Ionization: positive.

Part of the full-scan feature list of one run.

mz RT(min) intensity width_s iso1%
155.032 2.63 2.0e2 3 -
370.994 2.63 1.6e2 3 -
590.033 2.64 1.9e2 2 -
220.113 2.69 3.9e2 3 -
125.021 2.73 3.9e2 4 11
238.089 2.82 2.1e2 3 14
400.133 2.82 2.0e2 3 24
188.108 2.82 1.6e2 4 13
192.136 2.89 5.2e2 3 -
434.000 2.97 1.8e2 4 -
298.090 3.05 1.7e2 3 -
158.960 3.06 1.6e2 39 12
392.135 3.11 3.9e2 3 18
413.129 3.20 1.5e2 4 -
191.029 3.20 4.9e2 2 -
205.092 3.22 7.0e2 3 -
189.071 3.22 2.1e2 3 20
502.968 3.31 2.8e2 3 -
422.009 3.31 2.1e2 3 -
817.136 3.31 8.0e2 3 37
209.056 3.31 1.8e2 4 -
369.098 3.32 1.6e3 4 26
498.151 3.32 6.2e2 2 -
130.062 3.32 5.4e2 4 -
208.061 3.32 3.9e2 4 -
737.182 3.32 1.8e2 3 -
336.107 3.32 1.7e2 3 -
1265.167 3.32 1.6e2 3 55
414.140 3.33 3.4e3 3 -
862.184 3.33 2.4e3 3 -
415.153 3.33 9.1e2 3 -
864.185 3.33 7.2e2 3 -
416.149 3.33 6.2e2 3 23
253.107 3.33 5.5e2 3 -
494.100 3.33 5.4e2 3 21
254.102 3.33 4.2e2 3 -
987.183 3.33 3.7e2 3 41
942.136 3.33 3.1e2 3 47
865.177 3.33 2.3e2 3 -
623.151 3.33 2.0e2 3 32
991.228 3.33 1.6e2 3 -
907.230 3.34 1.0e3 3 41
202.118 3.34 8.5e2 3 -
381.129 3.34 5.5e2 3 -
184.113 3.34 3.3e2 3 -
203.126 3.34 2.0e2 3 -
548.017 3.35 2.0e2 5 -
225.071 3.42 1.7e2 3 -
249.081 3.48 2.4e2 3 -
275.154 3.53 1.9e2 2 -
257.142 3.53 4.0e2 3 -
757.187 3.54 2.8e2 4 -
277.159 3.60 3.3e2 3 -
369.105 3.67 1.9e2 3 -
741.193 3.73 5.4e3 3 34
595.141 3.73 1.2e3 3 32
433.097 3.73 8.9e2 3 23
440.135 3.73 3.2e2 3 25
422.123 3.73 1.8e2 3 -
364.113 3.74 2.8e2 3 19
440.024 3.81 2.7e2 5 -
441.033 3.81 2.5e2 4 23
398.173 3.81 2.4e2 2 21
411.075 3.81 1.7e2 4 -
207.045 3.81 1.4e3 2 -
790.242 3.81 5.7e2 3 35
664.082 3.81 5.6e2 3 -
404.142 3.81 5.4e2 3 23
607.117 3.81 5.2e2 3 59
635.129 3.81 4.9e2 3 36
387.116 3.81 4.7e2 3 21
800.169 3.81 3.9e2 3 81
386.108 3.81 3.0e2 4 -
425.070 3.81 2.9e2 4 25
826.126 3.81 2.7e2 3 -
673.099 3.81 1.6e2 3 31
792.211 3.81 1.6e2 2 -
225.065 3.82 2.0e3 3 -
208.069 3.82 5.8e2 3 -
207.410 3.82 4.3e2 2 -
795.196 3.82 4.2e2 3 39
665.087 3.82 4.2e2 4 -
226.077 3.82 3.9e2 4 22
549.160 3.82 3.6e2 3 27
827.132 3.82 3.4e2 4 37
207.477 3.82 3.4e2 2 -
773.212 3.82 2.9e2 3 39
175.036 3.82 2.3e2 3 13
369.106 3.82 2.3e2 3 -
993.213 3.82 2.0e2 2 83
409.098 3.82 1.8e2 4 21
224.065 3.83 1.9e2 4 -
919.079 3.85 4.1e2 3 -
399.107 3.86 1.3e3 3 27
237.062 3.86 9.7e2 4 19
160.072 3.86 6.0e2 4 16
877.150 3.86 2.3e2 2 -
532.977 3.86 1.9e2 3 -
595.141 3.86 1.7e2 4 35
355.168 3.90 4.4e2 3 -
194.127 3.91 2.1e2 3 -
741.193 3.96 4.5e2 3 36
440.026 3.96 3.4e2 4 -
790.239 3.96 2.5e2 2 40
386.108 3.96 2.2e2 4 -
224.065 3.96 2.0e2 4 -
411.072 3.96 2.0e2 5 -
795.202 3.96 1.9e2 3 -
635.128 3.96 1.9e2 2 -
409.098 3.96 1.8e2 4 -
404.140 3.97 1.3e3 3 23
225.070 3.97 9.4e2 3 18
611.137 3.97 6.8e2 3 31
441.032 3.97 3.3e2 3 -
208.068 3.97 3.1e2 3 -
665.091 3.97 3.1e2 3 -
425.070 3.97 3.0e2 4 -
411.077 3.97 2.2e2 5 21
418.158 3.97 1.7e2 4 -
387.188 4.00 1.7e2 3 32
207.133 4.01 4.5e2 3 -
757.187 4.08 1.8e2 4 39
1343.295 4.15 2.9e3 4 62
193.046 4.17 1.7e2 3 -
353.160 4.18 2.6e2 3 -
595.140 4.24 3.6e3 4 32
433.098 4.24 5.4e2 3 -
340.150 4.26 3.0e2 3 22
231.046 4.26 1.8e2 4 -
127.038 4.26 1.7e2 4 9
235.157 4.33 1.5e3 2 -
236.174 4.33 7.5e2 4 -
235.547 4.33 4.5e2 2 -
235.619 4.33 3.8e2 2 -
207.135 4.37 1.9e2 4 18
443.283 4.40 5.2e2 3 23
240.065 4.43 1.6e2 3 -
402.111 4.43 1.5e2 3 -
399.109 4.44 7.3e2 3 23
237.065 4.44 6.4e2 4 17
130.064 4.44 2.1e2 4 -
160.074 4.45 4.5e2 4 -
799.303 4.46 4.3e2 3 46
441.165 4.46 1.8e2 3 31
412.204 4.47 1.7e2 3 27
291.091 4.51 1.5e2 4 -
826.269 4.54 2.6e2 2 82
440.099 4.54 2.5e2 4 -
441.110 4.54 1.7e2 3 -
207.134 4.55 5.2e2 4 18
225.144 4.55 3.4e2 3 17
579.147 4.59 3.8e3 4 34
433.095 4.59 2.0e3 4 28
503.172 4.64 4.1e2 4 25
158.960 4.68 1.8e2 60 -
219.097 4.68 1.7e2 4 -
457.095 4.78 3.1e2 4 26
436.166 4.79 7.2e2 4 22
441.121 4.79 5.4e2 4 26
155.069 4.79 2.5e2 4 12
257.097 4.79 2.2e2 4 14
450.181 4.79 2.1e2 4 29
473.057 4.79 1.6e2 4 33
472.053 4.79 2.7e2 4 -
528.155 4.86 2.0e2 4 45
207.045 4.87 1.9e3 3 -
1415.182 4.87 9.1e2 4 64
698.163 4.87 8.1e2 4 41
323.068 4.87 7.8e2 4 21
208.069 4.87 7.6e2 5 20
341.076 4.87 7.5e2 4 22
681.136 4.87 4.1e2 4 43
175.036 4.87 4.0e2 4 18
512.186 4.87 3.7e2 4 31
1385.216 4.87 2.4e2 3 63
633.081 4.87 2.1e2 4 -
1414.177 4.87 1.8e2 4 -
1038.223 4.87 1.6e2 3 60
647.097 4.88 2.5e3 5 32
1075.115 4.88 1.4e3 4 50
340.067 4.88 9.3e2 5 -
207.407 4.88 6.9e2 2 -
1045.157 4.88 6.5e2 4 53
207.479 4.88 5.8e2 4 -
679.122 4.88 3.8e2 4 58
1074.108 4.88 3.8e2 4 -
703.117 4.88 3.6e2 5 36
517.115 4.88 3.5e2 4 29
987.161 4.88 2.4e2 4 53
736.060 4.88 2.4e2 6 -
633.086 4.88 2.4e2 4 -
207.285 4.88 2.3e2 3 -
1019.180 4.88 2.0e2 3 48
545.109 4.88 1.7e2 4 33
1073.107 4.88 1.5e2 4 -
225.073 4.89 3.9e2 5 -
383.100 4.89 1.8e2 4 -
469.164 4.91 3.1e2 5 29
365.160 4.93 1.6e2 4 -
436.012 4.95 2.2e2 4 -
207.048 4.96 1.7e3 3 -
735.054 4.96 1.5e3 4 36
358.101 4.96 1.1e3 4 19
705.095 4.96 6.4e2 5 33
734.048 4.96 6.2e2 4 -
698.163 4.96 3.7e2 4 -
207.411 4.96 3.6e2 2 -
379.031 4.96 3.4e2 5 -
394.995 4.96 3.3e2 5 26
719.076 4.96 2.8e2 4 41
207.477 4.96 2.7e2 3 -
325.048 4.96 3.9e2 4 -
365.035 4.96 1.5e2 11 -
435.010 4.97 3.4e2 5 -
363.060 4.97 2.4e2 9 20
339.061 4.97 1.7e2 10 -
222.094 5.19 1.8e2 4 -
502.154 5.39 1.7e2 5 36
465.080 5.40 1.6e2 5 -
575.152 5.41 3.4e2 6 41
202.123 5.70 2.6e2 6 14
369.106 5.73 3.6e2 6 24
457.189 5.73 1.5e2 9 27
422.112 5.88 1.7e2 8 -
398.153 5.89 9.8e2 7 23
451.062 5.89 4.5e2 7 28
875.243 5.89 3.4e2 5 45
532.023 5.89 3.0e2 8 28
138.126 5.89 2.8e2 7 -
237.113 5.89 2.2e2 7 -
236.106 5.89 1.2e3 6 -
218.100 5.90 1.7e2 7 -
238.108 5.90 1.7e2 7 -
543.186 6.11 2.7e2 8 33
543.186 6.32 6.3e2 9 28
596.096 6.32 1.6e2 8 -
525.178 6.33 2.7e2 8 32
482.206 7.96 1.7e2 8 27
158.960 8.15 2.9e2 342 -
486.081 8.92 1.6e2 10 -
387.162 8.93 2.3e3 15 -
388.172 8.93 8.5e2 11 23
790.345 8.93 6.6e2 4 46
105.069 8.93 3.8e2 8 -
418.209 8.93 3.8e2 34 -
267.117 8.93 2.7e2 9 -
474.233 8.93 2.5e2 11 29
121.064 8.93 2.2e2 10 11
466.208 8.93 2.2e2 6 29
432.225 8.93 1.6e2 19 28
404.193 8.94 7.9e2 7 -
337.227 10.01 1.6e2 23 19
346.286 10.02 2.9e2 23 -
135.116 10.03 2.1e2 25 12
191.177 10.04 1.9e2 27 23
376.296 10.12 1.9e2 23 27
390.310 10.16 2.6e2 28 -
346.286 10.31 1.7e2 23 -
336.317 13.62 2.1e2 25 23
352.312 14.14 1.9e2 19 31
352.309 14.18 1.7e2 8 -
256.257 14.54 5.1e2 17 24
655.309 14.60 1.8e2 10 -
638.285 14.60 6.4e2 11 28
637.280 14.64 1.6e3 11 -
654.306 14.64 4.5e2 11 -
639.286 14.66 1.9e2 8 -
282.265 14.82 1.4e3 13 -
283.277 14.83 4.3e2 16 -
270.274 14.90 1.5e2 15 24
354.327 14.97 2.4e2 15 30
336.317 14.97 1.8e2 14 -
454.397 14.98 1.8e2 9 -
621.247 15.05 4.3e2 11 42
454.395 15.05 1.8e2 5 -
620.239 15.05 1.6e2 11 -
308.288 15.10 2.6e2 13 -
520.469 15.12 1.6e2 17 -
480.438 15.17 1.8e2 42 -
182.962 15.18 1.5e2 71 -
496.463 15.20 2.0e2 14 -
112.015 15.21 5.6e2 59 -
520.471 15.21 1.9e2 8 -
111.521 15.21 1.9e2 53 -
111.015 15.24 9.4e2 118 -
468.429 15.24 1.6e2 4 -
492.439 15.26 1.6e2 57 -
494.453 15.27 2.2e2 77 -
496.467 15.31 2.3e2 13 -
538.508 15.31 1.5e2 8 -
100.508 15.31 3.0e2 47 -
482.450 15.31 2.2e2 24 44
139.987 15.32 3.1e2 50 -
143.961 15.32 1.9e2 57 -
532.467 15.37 1.8e2 45 -
468.433 15.37 1.6e2 4 -
546.479 15.38 1.6e2 5 -
141.983 15.39 1.6e2 36 -
480.435 15.40 1.7e2 31 -
506.452 15.43 1.9e2 94 -
524.498 15.47 2.3e2 21 -
334.302 15.47 2.2e2 15 -
184.984 15.47 2.9e2 66 -
510.482 15.52 2.6e2 72 -
454.387 15.52 1.8e2 5 -
592.556 15.52 1.6e2 16 -
508.468 15.53 2.6e2 88 -
496.467 15.54 2.4e2 6 -
570.453 15.55 1.6e2 35 -
552.524 15.58 2.1e2 27 42
574.505 15.58 1.5e2 4 -
536.498 15.59 2.6e2 27 -
512.496 15.61 1.6e2 31 43
560.496 15.62 1.8e2 10 -
574.513 15.62 1.8e2 22 -
440.347 15.62 1.6e2 16 -
592.552 15.64 1.6e2 5 -
496.467 15.65 2.1e2 5 -
338.333 15.65 1.5e2 14 27
482.453 15.68 1.9e2 8 -
590.546 15.69 1.9e2 6 -
669.265 15.70 1.7e2 7 46
606.570 15.73 1.6e2 28 -
546.482 15.75 1.9e2 40 -
522.482 15.75 2.6e2 88 -
534.483 15.75 2.4e2 52 -
592.553 15.75 2.0e2 7 -
482.450 15.75 1.9e2 8 -
538.512 15.76 2.8e2 67 -
395.210 15.76 2.8e2 8 -
526.514 15.76 1.7e2 42 -
520.467 15.78 2.2e2 69 -
602.539 15.78 1.8e2 39 52
552.529 15.79 2.7e2 12 -
586.506 15.79 1.6e2 21 -
536.496 15.80 3.1e2 60 49
550.512 15.80 3.0e2 65 -
524.492 15.80 2.6e2 5 50
576.526 15.80 2.4e2 50 -
532.461 15.80 1.9e2 4 -
556.444 15.80 1.5e2 5 -
614.492 15.80 2.3e2 17 -
540.526 15.80 2.0e2 44 -
518.449 15.80 1.5e2 21 -
548.496 15.81 2.7e2 70 -
565.528 15.82 1.6e2 36 -
588.522 15.83 2.0e2 111 -
408.916 15.83 1.7e2 11 26
560.496 15.85 1.9e2 49 -
551.510 15.85 1.7e2 31 -
566.541 15.86 2.6e2 47 -
574.509 15.87 2.0e2 28 -
556.439 15.87 1.6e2 13 -
549.499 15.87 1.5e2 9 -
380.202 15.88 1.8e2 8 28
524.497 15.89 2.7e2 39 -
531.398 15.90 3.2e2 11 -
564.527 15.91 2.9e2 62 -
562.511 15.91 2.5e2 77 -
580.553 15.91 2.1e2 41 -
552.524 15.91 2.8e2 99 -
568.549 15.91 1.7e2 10 -
482.424 15.92 2.6e2 9 -
498.483 15.92 1.5e2 72 -
563.502 15.92 1.5e2 5 -
285.293 15.93 3.1e2 8 -
532.462 15.93 1.7e2 16 -
284.284 15.94 1.1e3 8 -
570.444 15.94 1.8e2 7 -
492.433 15.94 1.5e2 17 -
590.540 15.97 2.2e2 77 60
554.541 15.99 2.0e2 16 -
594.569 15.99 2.0e2 65 -
614.464 15.99 1.7e2 7 -
618.569 15.99 1.7e2 42 -
593.556 15.99 1.6e2 24 -
311.303 16.02 1.6e3 9 18
310.812 16.02 7.7e2 6 -
619.589 16.02 5.1e2 6 -
293.277 16.02 3.1e2 8 29
310.575 16.02 3.0e2 5 -
608.580 16.02 1.6e2 46 -
310.278 16.02 2.2e3 6 -
310.726 16.02 8.5e2 6 -
620.589 16.02 3.5e2 9 40
568.556 16.03 1.8e2 18 47
592.555 16.04 2.3e2 57 -
528.403 16.05 2.1e2 76 -
526.412 16.05 1.8e2 57 -
484.368 16.07 2.4e2 5 -
528.396 16.10 2.2e2 8 -
578.539 16.11 2.6e2 137 -
540.526 16.12 1.8e2 25 -
574.502 16.15 1.7e2 13 -
614.490 16.16 2.3e2 4 -
606.569 16.17 1.9e2 25 -
336.311 16.18 1.5e3 8 -
319.291 16.18 3.9e2 7 28
337.321 16.19 5.2e2 7 -
580.555 16.19 2.5e2 56 -
